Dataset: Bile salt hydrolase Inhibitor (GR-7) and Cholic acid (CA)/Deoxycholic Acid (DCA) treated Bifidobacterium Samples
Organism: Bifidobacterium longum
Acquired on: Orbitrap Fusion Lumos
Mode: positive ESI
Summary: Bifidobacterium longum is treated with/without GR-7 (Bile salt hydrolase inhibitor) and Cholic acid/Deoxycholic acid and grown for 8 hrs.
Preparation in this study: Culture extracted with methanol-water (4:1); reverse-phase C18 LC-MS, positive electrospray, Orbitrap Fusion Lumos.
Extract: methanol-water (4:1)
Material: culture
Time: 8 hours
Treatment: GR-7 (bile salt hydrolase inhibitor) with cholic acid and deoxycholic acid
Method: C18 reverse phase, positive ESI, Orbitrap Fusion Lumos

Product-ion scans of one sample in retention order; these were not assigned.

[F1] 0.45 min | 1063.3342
[104.905,29] | [109.098,28] | [141.175,48] | [150.039,37] | [153.097,49] | [157.206,39] | [190.883,52] | [256.842,50] | [288.924,52] | [473.460,57] | [495.282,51] | [937.609,64] | [1022.197,69] | [1063.333,999]

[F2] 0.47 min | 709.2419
[84.045,206] | [88.040,47] | [102.055,135] | [130.050,92] | [131.054,41] | [141.066,56] | [142.070,34] | [148.061,69] | [159.077,145] | [187.072,89] | [199.072,42] | [217.082,120] | [218.086,63] | [219.087,35] | [241.083,64] | [245.078,122] | [246.081,49] | [259.093,154] | [260.097,43] | [261.098,72] | [277.103,32] | [279.109,36] | [302.098,46] | [374.120,43] | [375.123,32] | [431.142,42] | [432.145,77] | [433.146,130] | [505.170,34] | [522.177,35] | [523.179,75] | [544.180,36] | [562.192,174] | [594.216,49] | [691.234,94] | [709.244,999]

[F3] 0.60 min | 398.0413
[134.019,50] | [135.003,999] | [140.068,45] | [160.035,274] | [164.030,38] | [174.014,101] | [176.009,42] | [177.061,21] | [191.077,29] | [195.996,28] | [200.041,45] | [247.103,33] | [261.046,30] | [261.082,28] | [283.028,21] | [285.070,21] | [286.028,327] | [398.041,47]

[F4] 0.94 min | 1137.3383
[128.044,354] | [242.951,566] | [320.118,551] | [348.948,548] | [446.204,613] | [672.201,689] | [726.704,591] | [828.467,707] | [1021.346,999]

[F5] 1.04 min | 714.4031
[84.081,305] | [129.103,104] | [130.087,22] | [147.114,68] | [243.172,107] | [260.165,25] | [260.199,999]

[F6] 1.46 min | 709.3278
[84.081,57] | [86.097,45] | [87.056,20] | [129.103,27] | [130.087,11] | [157.135,48] | [185.130,22] | [195.077,18] | [196.109,31] | [199.109,23] | [208.109,14] | [214.120,16] | [216.136,27] | [226.120,41] | [244.131,179] | [246.089,12] | [264.100,30] | [281.126,22] | [295.179,10] | [299.173,15] | [313.189,231] | [392.195,18] | [393.183,11] | [410.207,50] | [411.167,90] | [427.234,59] | [525.212,14] | [533.274,10] | [551.285,15] | [568.314,23] | [584.003,9] | [593.345,14] | [611.356,348] | [629.365,20] | [691.320,13] | [709.333,999]

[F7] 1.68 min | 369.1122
[176.039,219] | [178.054,529] | [194.049,34] | [196.065,182] | [204.034,122] | [222.044,999] | [240.055,393] | [351.102,83] | [369.113,806]

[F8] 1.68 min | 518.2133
[120.081,198] | [206.066,111] | [224.077,56] | [242.087,140] | [262.080,27] | [289.119,23] | [335.124,102] | [353.135,198] | [371.146,999] | [389.156,28]

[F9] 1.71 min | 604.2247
[84.044,49] | [84.081,26] | [102.055,22] | [129.103,21] | [130.050,24] | [130.065,65] | [146.060,26] | [148.061,28] | [156.081,75] | [159.092,32] | [183.092,344] | [184.076,393] | [188.071,37] | [227.118,32] | [229.098,999] | [237.102,26] | [241.082,46] | [255.113,87] | [257.093,28] | [259.093,180] | [265.098,28] | [277.104,106] | [300.134,24] | [328.130,109] | [384.157,24] | [429.178,25] | [457.173,227] | [531.210,44] | [586.216,28] | [604.226,177]

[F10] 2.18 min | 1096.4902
[181.061,47] | [195.076,52] | [225.098,55] | [226.082,111] | [229.155,102] | [240.098,78] | [241.082,151] | [243.109,116] | [258.108,75] | [337.115,118] | [339.203,125] | [340.187,47] | [351.130,72] | [354.141,88] | [355.125,48] | [357.213,133] | [368.157,60] | [369.141,209] | [372.152,67] | [386.167,90] | [438.163,71] | [448.147,64] | [465.173,81] | [466.157,100] | [483.184,232] | [500.210,199] | [594.216,150] | [611.242,765] | [628.269,44] | [722.274,45] | [723.258,216] | [740.285,999] | [757.312,133] | [850.334,56] | [851.317,241] | [868.344,359]

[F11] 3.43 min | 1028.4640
[141.102,29] | [169.061,19] | [186.124,65] | [198.086,23] | [213.087,25] | [214.119,24] | [230.114,101] | [285.157,19] | [297.156,39] | [301.151,29] | [325.151,42] | [395.159,28] | [398.134,27] | [469.207,31] | [482.084,19] | [497.200,28] | [514.263,21] | [586.245,26] | [594.218,40] | [612.226,51] | [629.252,27] | [693.285,47] | [700.332,37] | [711.295,104] | [728.322,158] | [764.323,70] | [771.366,32] | [781.349,49] | [782.333,266] | [799.359,411] | [804.341,19] | [815.349,23] | [896.417,24] | [978.088,21] | [1011.443,21] | [1028.467,999]

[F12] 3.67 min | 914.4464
[129.102,84] | [151.086,16] | [195.113,14] | [197.165,11] | [209.092,16] | [217.118,34] | [226.119,29] | [231.097,19] | [337.151,37] | [355.161,38] | [394.172,79] | [420.188,73] | [423.224,22] | [428.214,17] | [438.199,71] | [456.209,66] | [466.194,20] | [468.245,26] | [472.277,13] | [524.271,12] | [531.222,16] | [541.226,18] | [549.232,32] | [551.282,13] | [557.256,29] | [567.242,59] | [585.252,145] | [635.306,13] | [652.332,25] | [653.315,22] | [654.309,11] | [662.313,22] | [670.342,114] | [680.326,64] | [698.336,466] | [914.448,999]

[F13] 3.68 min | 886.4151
[98.060,27] | [102.055,24] | [126.055,39] | [195.113,74] | [197.129,20] | [199.108,88] | [217.082,23] | [227.103,143] | [296.125,46] | [296.161,50] | [324.156,261] | [340.187,56] | [341.183,20] | [409.245,90] | [437.240,130] | [454.230,31] | [522.220,90] | [534.257,24] | [540.231,31] | [551.283,77] | [552.268,28] | [569.294,36] | [573.289,68] | [607.309,21] | [608.342,20] | [625.320,22] | [635.305,101] | [652.331,29] | [653.315,232] | [670.342,999] | [767.358,65] | [850.396,48] | [851.380,30] | [868.406,56] | [869.390,34] | [886.417,506]

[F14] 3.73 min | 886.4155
[98.060,24] | [102.055,21] | [126.055,30] | [195.113,66] | [199.108,78] | [217.082,23] | [227.103,128] | [296.125,39] | [296.161,45] | [324.156,235] | [340.188,51] | [409.246,94] | [437.241,124] | [454.230,27] | [522.221,80] | [534.258,29] | [540.231,32] | [551.284,75] | [552.268,28] | [569.295,32] | [573.290,63] | [608.342,21] | [635.305,95] | [652.332,30] | [653.316,229] | [670.342,999] | [749.348,22] | [767.359,65] | [850.396,49] | [851.380,31] | [868.407,54] | [869.391,30] | [886.418,592]

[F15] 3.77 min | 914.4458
[94.928,8] | [100.121,8] | [120.843,10] | [127.087,10] | [129.102,79] | [149.131,13] | [154.198,13] | [161.172,13] | [173.973,15] | [217.119,22] | [226.119,29] | [275.931,14] | [327.169,15] | [331.031,15] | [355.163,29] | [419.213,15] | [420.188,25] | [456.210,36] | [585.254,60] | [626.319,17] | [635.306,25] | [670.341,62] | [680.328,18] | [698.337,288] | [737.595,17] | [806.567,17] | [914.448,999]

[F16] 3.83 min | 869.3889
[98.060,48] | [102.055,37] | [126.055,48] | [144.066,32] | [195.113,224] | [197.129,38] | [199.108,118] | [213.087,54] | [217.082,40] | [227.103,269] | [235.093,64] | [250.119,45] | [278.114,109] | [296.125,311] | [296.161,192] | [324.156,724] | [340.187,96] | [348.178,162] | [365.183,54] | [393.178,173] | [409.245,190] | [437.241,326] | [455.214,64] | [455.251,84] | [494.224,73] | [522.175,39] | [522.220,999] | [552.268,196] | [556.261,37] | [574.272,70] | [607.310,235] | [617.296,32] | [635.305,792] | [653.316,106] | [671.326,894] | [851.382,96]

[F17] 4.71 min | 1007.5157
[111.944,22] | [127.087,21] | [143.082,38] | [155.082,24] | [171.077,115] | [183.077,14] | [187.108,18] | [214.119,24] | [242.114,44] | [268.130,46] | [311.172,30] | [313.188,15] | [325.151,15] | [339.167,60] | [341.183,20] | [396.189,19] | [396.226,20] | [398.205,16] | [410.241,43] | [438.200,42] | [438.236,72] | [467.263,17] | [481.242,43] | [495.258,41] | [509.237,122] | [580.311,60] | [584.306,42] | [608.306,103] | [637.332,16] | [647.316,24] | [665.327,89] | [681.358,182] | [764.395,105] | [821.417,46] | [851.428,496] | [1007.518,999]

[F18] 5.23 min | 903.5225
[104.053,35] | [183.150,57] | [185.092,32] | [211.144,58] | [229.155,999] | [316.133,33] | [342.240,440] | [360.196,117] | [562.292,403]

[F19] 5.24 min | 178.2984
[72.976,548] | [74.881,540] | [75.026,820] | [132.081,999] | [137.857,547] | [169.879,572]

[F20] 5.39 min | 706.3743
[86.097,6] | [180.028,22] | [248.091,10] | [253.154,7] | [262.155,7] | [265.118,11] | [349.224,13] | [350.208,38] | [375.240,99] | [377.218,6] | [396.213,6] | [420.261,8] | [447.225,66] | [449.276,17] | [464.251,86] | [477.272,7] | [495.283,8] | [546.330,7] | [591.352,20] | [592.336,57] | [601.374,7] | [617.368,163] | [645.364,8] | [662.383,6] | [689.353,221] | [706.379,999]

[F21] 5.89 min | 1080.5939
[126.091,23] | [183.149,85] | [195.113,26] | [211.144,44] | [215.139,84] | [230.113,23] | [294.181,33] | [308.197,104] | [312.192,29] | [365.219,24] | [391.234,65] | [409.245,88] | [426.270,25] | [440.250,23] | [493.277,28] | [519.293,27] | [520.277,22] | [523.287,29] | [524.272,29] | [537.303,97] | [541.298,28] | [594.364,25] | [610.356,66] | [620.340,130] | [637.355,41] | [638.351,141] | [652.330,30] | [753.377,66] | [765.414,81] | [834.470,70] | [848.452,46] | [852.482,903] | [853.468,40] | [866.461,439] | [1062.583,65] | [1080.592,999]

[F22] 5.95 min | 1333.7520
[178.134,54] | [183.150,91] | [211.145,166] | [223.156,125] | [251.151,191] | [326.208,147] | [344.182,38] | [461.288,76] | [576.352,999] | [588.304,29] | [758.409,65]

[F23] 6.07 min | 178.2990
[75.951,298] | [95.060,999] | [98.995,309] | [105.070,433] | [159.125,316]

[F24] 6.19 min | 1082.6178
[126.055,20] | [183.149,56] | [184.153,22] | [200.139,28] | [211.144,23] | [215.139,29] | [308.197,37] | [309.200,46] | [392.237,23] | [409.244,24] | [410.248,32] | [411.251,21] | [520.297,19] | [538.306,24] | [539.308,33] | [621.343,32] | [622.346,36] | [623.348,32] | [639.354,40] | [640.357,59] | [641.359,45] | [765.433,19] | [766.434,24] | [767.437,29] | [836.478,19] | [837.479,34] | [850.466,21] | [851.459,30] | [853.485,95] | [854.487,263] | [855.490,459] | [866.479,34] | [867.482,100] | [868.485,182] | [1064.605,61] | [1082.616,999]

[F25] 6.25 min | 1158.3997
[111.886,354] | [224.137,471] | [245.938,461] | [245.992,446] | [247.275,473] | [448.017,484] | [601.337,999] | [670.252,586] | [808.473,483] | [919.710,542]

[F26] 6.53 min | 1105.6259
[126.091,32] | [183.149,84] | [215.139,71] | [226.155,68] | [254.150,52] | [280.202,32] | [294.181,38] | [308.197,165] | [365.218,30] | [391.234,114] | [409.245,122] | [426.270,32] | [519.292,86] | [523.286,30] | [537.303,125] | [561.339,51] | [594.360,33] | [610.356,75] | [620.340,167] | [638.350,305] | [644.377,35] | [662.387,57] | [713.361,43] | [730.387,91] | [772.434,50] | [790.444,62] | [834.472,77] | [848.453,29] | [852.481,999] | [873.482,99] | [874.468,38] | [891.493,512] | [990.504,39] | [1087.614,94] | [1088.594,34] | [1105.618,462]

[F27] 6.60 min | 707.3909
[83.061,21] | [86.097,36] | [110.072,310] | [116.071,48] | [117.037,21] | [120.081,20] | [138.067,18] | [148.088,49] | [166.062,64] | [178.135,67] | [183.150,149] | [193.110,27] | [211.146,158] | [221.105,42] | [223.157,112] | [229.156,26] | [233.130,36] | [241.114,29] | [247.113,355] | [251.152,178] | [252.082,89] | [261.125,33] | [269.108,474] | [279.147,17] | [324.231,28] | [326.210,126] | [360.198,19] | [364.183,47] | [376.197,51] | [382.194,654] | [439.294,74] | [457.251,186] | [461.290,84] | [564.333,21] | [592.332,229] | [707.396,999]

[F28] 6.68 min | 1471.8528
[169.133,39] | [183.149,49] | [197.128,37] | [200.139,22] | [211.144,37] | [294.181,27] | [296.196,29] | [308.197,71] | [391.234,48] | [409.244,55] | [410.247,24] | [537.303,47] | [538.305,32] | [610.357,23] | [620.340,74] | [621.340,61] | [638.351,84] | [639.353,75] | [807.476,22] | [834.473,41] | [835.474,58] | [865.478,50] | [866.479,65] | [906.551,32] | [933.542,39] | [934.543,76] | [1005.619,22] | [1032.610,27] | [1033.610,72] | [1160.666,23] | [1161.667,95] | [1242.722,87] | [1243.710,81] | [1245.726,102] | [1259.732,183] | [1260.736,999]

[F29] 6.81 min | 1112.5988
[120.081,106] | [126.055,29] | [167.118,22] | [195.113,45] | [217.134,130] | [227.103,22] | [245.129,94] | [332.146,39] | [342.182,123] | [358.213,49] | [427.271,77] | [442.194,32] | [453.214,22] | [455.266,174] | [460.204,39] | [472.292,91] | [486.272,51] | [554.336,27] | [555.330,53] | [566.298,20] | [583.325,285] | [653.404,37] | [654.398,33] | [682.393,51] | [781.462,408] | [827.432,52] | [868.495,33] | [914.463,999] | [1007.560,23] | [1112.601,757]

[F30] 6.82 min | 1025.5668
[120.081,135] | [121.084,39] | [126.055,34] | [195.113,35] | [217.134,126] | [218.137,63] | [245.113,44] | [245.129,79] | [246.132,42] | [342.182,102] | [343.185,87] | [427.271,48] | [428.274,57] | [455.266,93] | [456.269,114] | [457.272,64] | [472.293,41] | [473.295,67] | [474.298,34] | [487.275,50] | [488.278,32] | [555.334,35] | [556.335,53] | [583.325,110] | [584.328,231] | [585.331,197] | [654.405,36] | [655.407,59] | [683.397,40] | [684.399,50] | [781.462,74] | [782.465,206] | [783.467,455] | [827.431,79] | [828.434,428] | [829.437,999]

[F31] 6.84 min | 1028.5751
[120.080,124] | [121.084,32] | [126.055,32] | [195.112,34] | [217.133,95] | [218.137,72] | [245.113,33] | [245.128,65] | [246.131,56] | [342.181,58] | [343.184,74] | [344.187,33] | [428.273,37] | [429.277,38] | [455.266,54] | [456.268,90] | [457.271,87] | [473.295,54] | [474.297,34] | [487.275,32] | [556.335,38] | [583.324,38] | [584.328,119] | [585.331,158] | [586.333,116] | [655.406,40] | [656.409,42] | [684.398,32] | [685.401,34] | [782.464,119] | [783.467,225] | [784.470,357] | [828.434,155] | [829.437,491] | [830.439,887] | [1028.577,999]

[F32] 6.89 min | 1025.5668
[120.080,127] | [121.084,39] | [195.112,46] | [217.133,144] | [218.136,65] | [245.113,47] | [245.128,96] | [246.132,37] | [342.181,92] | [343.184,74] | [355.160,29] | [427.270,35] | [428.273,52] | [455.265,84] | [456.269,102] | [457.271,49] | [472.292,46] | [473.295,60] | [474.297,34] | [486.270,35] | [487.273,29] | [556.335,41] | [557.335,30] | [583.325,99] | [584.327,184] | [585.330,168] | [654.406,39] | [655.406,59] | [683.397,34] | [684.398,46] | [781.461,69] | [782.464,186] | [783.467,449] | [827.429,80] | [828.433,408] | [829.436,999]

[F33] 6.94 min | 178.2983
[54.075,675] | [75.026,999] | [113.097,885] | [130.060,796] | [132.081,873]

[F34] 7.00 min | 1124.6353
[120.081,112] | [126.055,32] | [167.118,24] | [195.113,35] | [217.134,117] | [229.119,22] | [245.129,90] | [342.182,125] | [344.182,56] | [358.213,35] | [427.271,77] | [453.214,25] | [454.231,30] | [455.266,149] | [472.241,40] | [472.293,89] | [486.272,48] | [554.335,24] | [555.330,57] | [583.325,280] | [653.403,42] | [654.398,31] | [682.393,71] | [753.466,25] | [781.462,418] | [926.500,999] | [1124.637,669]

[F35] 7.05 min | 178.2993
[75.026,999] | [97.015,834] | [159.043,873]

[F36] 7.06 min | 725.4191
[84.045,107] | [110.072,83] | [119.082,77] | [169.135,483] | [178.106,61] | [183.150,111] | [197.130,466] | [199.220,64] | [205.912,58] | [212.105,100] | [230.115,133] | [244.130,67] | [247.263,65] | [268.205,62] | [280.167,112] | [296.199,289] | [331.164,68] | [395.268,191] | [397.248,117] | [430.232,88] | [496.317,213] | [608.345,75] | [626.356,206] | [697.426,102] | [701.037,71] | [707.413,723] | [708.395,99] | [725.424,999]

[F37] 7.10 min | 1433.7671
[169.134,40] | [195.113,25] | [217.134,56] | [245.129,46] | [342.182,88] | [358.213,25] | [381.214,35] | [409.209,77] | [427.271,47] | [455.266,163] | [472.293,73] | [486.271,33] | [508.278,72] | [555.330,40] | [583.325,498] | [607.345,67] | [682.392,28] | [827.431,999] | [926.500,67] | [1025.571,21] | [1433.753,42]

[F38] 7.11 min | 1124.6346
[120.081,144] | [124.957,25] | [126.055,36] | [167.118,29] | [171.149,26] | [195.113,50] | [197.129,24] | [199.144,30] | [217.134,162] | [233.165,23] | [245.114,43] | [245.129,115] | [314.187,22] | [342.182,178] | [355.162,37] | [358.213,57] | [425.220,30] | [427.271,109] | [453.214,27] | [455.266,227] | [472.293,119] | [486.272,74] | [554.336,52] | [555.330,77] | [583.325,397] | [639.388,33] | [653.404,41] | [654.399,38] | [682.394,116] | [752.472,171] | [781.463,134] | [810.405,30] | [827.432,943] | [880.531,646] | [926.500,271] | [1124.638,999]

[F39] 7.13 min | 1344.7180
[248.137,13] | [336.168,18] | [347.206,35] | [389.252,6] | [435.237,14] | [446.274,41] | [449.252,16] | [494.276,11] | [534.306,15] | [548.321,11] | [577.313,14] | [640.381,6] | [720.373,8] | [787.448,26] | [849.412,29] | [900.532,17] | [945.556,6] | [948.477,8] | [1028.593,10] | [1056.591,6] | [1146.619,9] | [1171.649,30] | [1215.678,11] | [1243.672,9] | [1282.682,9] | [1300.514,7] | [1300.692,225] | [1326.700,8] | [1344.720,999]

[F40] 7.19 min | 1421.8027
[157.975,30] | [169.134,31] | [171.113,21] | [195.113,17] | [197.129,32] | [199.108,30] | [217.134,62] | [245.129,41] | [280.166,20] | [296.197,37] | [298.177,71] | [342.182,64] | [344.182,20] | [358.213,23] | [369.251,23] | [379.235,15] | [397.245,69] | [425.219,17] | [427.271,51] | [428.215,27] | [453.214,16] | [454.231,17] | [455.266,103] | [472.293,49] | [478.303,18] | [486.272,33] | [496.314,37] | [555.331,40] | [583.325,199] | [682.394,15] | [837.488,16] | [926.500,599] | [950.573,62] | [1025.568,50] | [1078.631,176] | [1421.806,999]
